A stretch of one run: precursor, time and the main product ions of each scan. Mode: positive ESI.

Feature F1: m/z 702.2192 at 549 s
mz,intensity
223.0646,66
224.0636,21
225.0463,26
285.0085,44
299.0637,59
300.0639,20
355.0721,100
356.0726,47
359.0285,63
360.0282,22
371.1017,21
373.0807,31
429.0877,48
698.9548,27

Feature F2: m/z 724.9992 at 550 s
mz,intensity
87.0468,100
146.0907,15
175.1342,24
203.1299,46
261.1723,18
262.1746,21
319.2118,14
417.2512,30
551.5098,38
552.5117,34
649.4171,16
704.4713,51
704.9805,27
707.4686,14

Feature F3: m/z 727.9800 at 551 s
mz,intensity
87.0467,21
145.0894,5
203.1285,15
261.1727,3
262.1785,6
341.1911,3
476.2961,4
591.3811,6
704.4768,13
704.9680,12
705.4789,7
705.9771,4
707.4419,5
727.9802,100

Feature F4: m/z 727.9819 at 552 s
mz,intensity
87.0462,23
87.0633,4
88.0498,4
145.0899,5
200.1232,6
203.1303,10
261.1754,6
475.2959,4
704.4775,8
704.9775,7
705.4749,5
705.9775,5
726.1832,4
727.9825,100

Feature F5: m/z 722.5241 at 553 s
mz,intensity
87.0465,100
97.1059,35
117.0927,39
145.0873,49
203.1293,34
261.1744,43
341.2000,36
359.2040,38
371.2391,29
417.2525,49
475.2961,28
551.5073,58
552.5164,27
573.3578,27

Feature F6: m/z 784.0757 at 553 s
mz,intensity
117.0940,100
175.1358,52
195.0074,17
233.1793,18
291.2222,21
313.2012,14
331.2241,13
349.2660,16
389.2573,31
505.3348,15
593.5605,11
625.0319,11
679.4600,12
759.1335,13

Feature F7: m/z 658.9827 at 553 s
mz,intensity
87.0819,39
115.0849,37
157.1225,100
177.1244,36
200.8674,33
215.1696,46
265.1707,33
325.1447,37
371.2441,46
449.3037,33
469.3156,35
487.3309,62
513.1747,36
621.4321,44

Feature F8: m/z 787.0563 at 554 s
mz,intensity
117.0941,19
118.0946,5
175.1363,9
175.1620,5
195.0048,13
233.1765,10
234.1849,5
273.1850,6
291.2201,7
429.3009,4
447.3041,4
505.3503,5
785.5483,16
787.0580,100

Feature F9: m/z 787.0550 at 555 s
mz,intensity
115.0765,8
117.0921,20
175.1364,12
186.1293,5
195.0063,14
233.1765,8
255.1620,6
284.8185,8
313.2032,5
604.4155,6
621.4297,11
757.4947,6
785.5453,10
787.0535,100

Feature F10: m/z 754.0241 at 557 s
mz,intensity
87.0459,100
117.0918,26
157.1241,19
200.1213,43
203.1293,54
233.1805,20
261.1731,24
359.2058,18
417.2465,16
475.2936,19
591.3748,17
649.4249,20
733.5024,52
733.9988,44

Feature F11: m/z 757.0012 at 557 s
mz,intensity
87.0478,22
101.0983,4
115.0769,7
117.0898,6
200.1214,6
203.1290,7
239.1005,5
341.1936,5
399.2432,5
417.2529,4
475.2963,4
733.4963,8
733.9910,6
757.0020,100

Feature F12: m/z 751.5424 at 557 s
mz,intensity
87.0457,100
115.0742,18
157.1232,16
203.1303,41
229.1437,18
233.1779,29
261.1724,14
291.2181,16
341.2023,16
399.2412,16
417.2551,14
475.2936,17
515.3196,15
573.3665,14

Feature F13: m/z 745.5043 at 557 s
mz,intensity
87.0468,9
91.0677,6
99.0809,6
151.1526,7
180.9077,5
195.0053,100
457.2906,6
475.2606,6
551.5119,14
552.5093,11
553.5118,6
573.4884,7
687.4692,6
745.5027,14

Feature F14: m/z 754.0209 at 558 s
mz,intensity
87.0469,100
117.0918,25
145.0875,26
175.1366,16
200.1207,28
203.1304,47
261.1656,14
341.1954,37
417.2501,23
475.2905,16
533.3291,17
649.4104,16
733.4937,23
734.0025,14

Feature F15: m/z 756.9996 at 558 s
mz,intensity
87.0462,10
108.0860,4
157.1207,4
200.1233,5
203.1315,8
233.1697,5
261.1727,4
417.2510,7
531.3134,4
534.3360,4
591.3774,4
733.5002,12
734.4959,7
757.0003,100

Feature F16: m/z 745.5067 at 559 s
mz,intensity
87.0448,14
111.9180,5
117.0924,7
132.1067,6
138.9096,5
176.0686,6
195.0043,100
225.2289,5
244.8580,6
399.2305,5
551.5081,10
552.5143,7
573.4834,6
745.5054,20

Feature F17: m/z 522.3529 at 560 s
mz,intensity
82.9466,35
118.0477,32
125.0695,35
151.0031,32
176.0656,32
178.0867,32
190.9023,100
193.0481,35
285.2852,36
298.3426,32
357.1459,34
421.9996,32
424.9040,41
455.4207,36

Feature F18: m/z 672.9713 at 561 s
mz,intensity
101.1008,40
107.0854,55
117.0990,43
157.1241,100
200.8614,42
206.1458,42
215.1642,49
421.1693,39
487.3259,49
652.4396,50
652.9451,59
655.9149,42
669.9347,54
670.4311,49

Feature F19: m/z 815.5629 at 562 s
mz,intensity
115.0761,10
117.0923,22
175.1325,16
186.1261,7
215.1448,8
233.1769,14
244.1712,9
291.2175,8
429.2865,5
667.4871,6
679.4581,6
737.5093,5
738.4914,5
815.5626,100

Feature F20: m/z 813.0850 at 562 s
mz,intensity
115.0778,26
117.0917,100
175.1325,74
176.1380,23
186.1239,48
215.1478,25
215.1734,20
233.1793,41
255.1570,27
291.2202,43
331.2105,22
429.2836,19
447.3036,35
813.0893,25

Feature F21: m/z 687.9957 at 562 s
mz,intensity
157.1227,100
161.0756,53
167.0129,57
178.1207,51
184.2128,50
189.0823,49
206.1159,49
213.0155,50
215.1720,51
224.1281,50
228.1911,58
344.9762,50
423.9071,52
686.4375,96

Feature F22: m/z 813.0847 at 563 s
mz,intensity
107.9674,13
115.0765,15
117.0905,100
175.1324,31
176.1454,15
186.1239,15
215.1484,14
233.1737,17
244.1667,14
291.2165,14
313.1974,17
331.2100,18
371.2478,14
389.2428,17

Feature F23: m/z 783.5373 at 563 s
mz,intensity
87.0453,100
115.0760,19
117.0914,34
145.0869,29
200.1212,32
203.1286,50
229.1435,27
233.1764,18
319.2123,22
359.2017,18
573.3559,17
762.5051,25
763.0195,24
763.5268,20

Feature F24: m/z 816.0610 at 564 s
mz,intensity
117.0912,19
175.1312,17
186.1235,9
187.1271,6
233.1772,6
389.2473,7
429.2726,7
447.2953,6
487.3319,6
506.4241,6
563.3683,7
675.4283,7
814.5396,8
816.0634,100

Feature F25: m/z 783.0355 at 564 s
mz,intensity
87.0456,100
117.0940,31
119.0888,25
145.0910,30
200.1205,22
203.1297,47
229.1406,18
233.1779,22
261.1723,31
319.2101,28
417.2451,37
649.4062,21
707.4531,19
765.4962,20

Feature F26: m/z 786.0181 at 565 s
mz,intensity
87.0459,16
145.0891,7
195.0040,5
203.1276,18
229.1403,5
319.2137,5
341.1901,6
359.2068,5
515.3231,5
591.3777,5
649.4187,6
762.5223,6
763.0140,6
786.0146,100

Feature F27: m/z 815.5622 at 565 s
mz,intensity
87.0451,7
117.0940,20
175.1354,16
186.1237,15
233.1752,17
371.2431,16
389.2553,11
429.2794,9
447.3023,7
563.3715,9
677.4315,9
785.5060,10
785.5435,12
815.5582,100

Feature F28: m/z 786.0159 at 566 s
mz,intensity
87.0469,25
115.0769,11
117.0966,7
194.9998,8
203.1281,16
261.1704,8
359.2002,9
417.2477,14
418.2492,7
475.2815,12
476.2910,8
533.3430,11
783.1957,9
786.0154,100

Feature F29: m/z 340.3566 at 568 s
mz,intensity
88.0771,14
97.1054,12
114.1278,10
121.1035,11
144.1429,12
165.1221,11
179.9743,11
239.9693,11
253.1027,10
255.0324,11
296.3358,16
338.1826,10
338.2828,13
340.3561,100

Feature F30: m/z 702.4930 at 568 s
mz,intensity
63.0905,55
99.0810,95
117.0967,44
157.1224,100
157.1461,51
158.1234,47
213.0106,42
215.1624,76
372.1339,45
403.2137,43
518.4575,43
605.4121,43
681.4641,49
681.9725,66

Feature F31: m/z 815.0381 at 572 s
mz,intensity
87.0449,20
145.0902,7
200.1220,11
203.1310,15
215.1438,5
229.1437,9
261.1712,8
417.2438,7
417.3022,6
457.2698,6
466.3653,5
792.0407,7
793.0307,6
815.0383,100

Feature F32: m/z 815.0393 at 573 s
mz,intensity
87.0459,20
117.0981,7
200.1238,6
203.1265,22
204.1335,9
217.0099,6
229.1449,9
261.1684,12
341.1928,7
399.2336,8
475.2852,7
592.3703,7
765.4899,6
815.0350,100

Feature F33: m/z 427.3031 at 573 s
mz,intensity
83.0508,17
118.9865,18
129.9850,12
135.0097,12
139.1111,13
176.0595,12
181.9505,13
185.1203,13
196.1278,12
264.0119,14
370.1042,12
424.4512,14
425.3691,15
427.3029,100

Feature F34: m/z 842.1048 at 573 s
mz,intensity
87.0491,31
115.0774,39
117.0923,42
157.1297,30
175.1323,100
186.1254,28
196.8609,28
233.1752,75
291.2249,35
385.3999,27
505.3355,24
646.9185,26
814.5463,27
839.9835,28

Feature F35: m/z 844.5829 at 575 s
mz,intensity
87.0470,19
99.0801,23
115.0770,20
117.0896,31
200.1209,22
206.1385,20
233.1763,26
255.1629,21
291.2197,27
353.8494,19
390.2701,21
564.3698,25
778.5414,19
844.5785,100

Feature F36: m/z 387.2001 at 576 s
mz,intensity
80.9507,13
147.0540,11
260.8237,11
283.1521,12
285.1192,12
307.0521,11
316.1228,11
329.1482,11
341.1930,50
357.2492,11
385.2564,26
385.2847,23
385.3846,14
387.1966,100

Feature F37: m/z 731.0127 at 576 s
mz,intensity
115.0791,43
133.0833,45
157.1216,61
177.1219,49
215.1623,100
254.8292,60
272.1225,42
371.2521,60
429.2873,88
681.9549,55
727.4753,60
727.9737,65
728.4592,59
728.9794,73

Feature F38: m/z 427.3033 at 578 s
mz,intensity
95.0846,11
127.0777,14
132.9893,12
149.0956,16
155.0697,12
162.9021,11
184.8931,12
204.0631,14
319.0597,12
339.3388,13
362.3283,13
371.1566,22
424.2628,12
427.3000,100

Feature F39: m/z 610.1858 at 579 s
mz,intensity
149.0458,20
167.0555,28
221.0862,21
239.0951,53
240.0960,13
266.9985,16
281.0504,17
285.0092,36
299.0624,48
300.0637,13
355.0712,100
356.0718,33
357.0667,24
418.9950,16

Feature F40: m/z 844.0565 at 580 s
mz,intensity
87.0462,25
97.0643,7
157.1275,12
200.1234,9
201.1373,8
203.1281,16
229.1451,12
261.1721,12
341.1926,9
391.8897,7
457.2854,8
533.3323,10
707.4496,9
844.0587,100

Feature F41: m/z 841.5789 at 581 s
mz,intensity
87.0459,73
117.0912,55
203.1264,100
204.1291,37
229.1535,26
233.1749,36
341.1879,29
415.2252,26
591.3751,33
649.3984,27
765.4992,34
820.5479,38
821.1003,27
824.5217,35

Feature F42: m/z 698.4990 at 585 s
mz,intensity
83.0507,7
87.0444,12
107.0810,6
117.0901,6
119.0861,100
120.0917,15
136.0881,7
145.0886,6
149.0542,6
173.0756,6
224.0294,6
302.3776,6
358.9983,7
369.2495,6

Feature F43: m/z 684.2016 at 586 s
mz,intensity
117.0909,70
149.0444,32
167.0552,57
225.0468,55
239.0974,56
299.0667,49
301.0588,26
341.0197,33
355.0697,57
359.0287,100
360.0314,41
361.0269,40
429.0900,61
430.0861,30

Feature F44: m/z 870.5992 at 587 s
mz,intensity
87.0449,100
117.0905,62
145.0858,22
200.1203,35
203.1334,54
229.1444,19
376.9732,24
417.2316,24
435.2944,19
454.9129,18
593.3573,25
649.4227,19
844.0432,18
849.5696,20

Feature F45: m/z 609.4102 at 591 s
mz,intensity
87.0468,21
117.0935,24
175.0345,22
175.1355,17
239.0963,28
239.1470,21
285.0120,37
299.3056,18
355.0665,62
371.2348,20
415.0305,19
418.9985,26
588.8893,22
609.4085,100

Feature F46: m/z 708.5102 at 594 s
mz,intensity
439.2031,13
440.2048,9
495.2644,97
496.2695,35
497.2797,10
551.3279,97
552.3318,39
553.3320,9
607.3887,85
608.3922,52
609.3943,22
663.4521,100
664.4582,32
665.4683,20

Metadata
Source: Staphylococcus aureus
Acquired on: maxis
Preparation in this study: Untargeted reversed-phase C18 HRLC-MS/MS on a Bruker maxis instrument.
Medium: RPMI
Study: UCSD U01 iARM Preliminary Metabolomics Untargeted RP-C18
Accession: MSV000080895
